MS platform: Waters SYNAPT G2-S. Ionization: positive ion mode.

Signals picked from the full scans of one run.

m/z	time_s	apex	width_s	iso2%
459.080	589	2.6e2	36	-
369.297	593	4.7e3	16	-
273.167	593	1.9e3	259	-
341.245	593	1.3e3	13	-
333.155	593	5.3e2	37	-
167.079	593	5.1e2	52	-
232.811	593	4.9e2	68	-
259.094	593	4.0e2	68	-
280.098	593	3.6e2	35	-
284.823	593	3.5e2	56	-
152.107	593	3.4e2	23	-
259.151	593	3.1e2	28	-
349.269	593	3.1e2	32	-
373.217	593	2.8e2	25	-
229.141	597	3.8e3	247	-
317.120	597	3.0e3	252	-
501.375	597	2.8e3	25	-
413.322	597	2.3e3	16	-
457.349	597	1.8e3	20	-
405.172	597	1.1e3	120	-
421.145	597	1.0e3	89	-
377.120	597	9.7e2	232	-
201.074	597	9.3e2	125	-
268.850	597	7.1e2	73	-
430.385	597	4.2e2	81	-
436.858	597	4.0e2	164	-
621.270	597	3.8e2	88	-
227.126	597	3.6e2	65	-
336.838	597	3.5e2	40	-
582.858	597	3.3e2	32	-
167.118	597	3.3e2	76	-
593.217	597	3.3e2	81	-
362.151	597	3.0e2	40	-
179.129	597	2.3e2	40	-
546.826	602	9.5e2	16	-
137.108	602	7.5e2	36	-
151.087	602	4.3e2	212	-
285.129	602	4.1e2	53	-
204.124	602	3.8e2	88	-
533.219	602	3.8e2	59	-
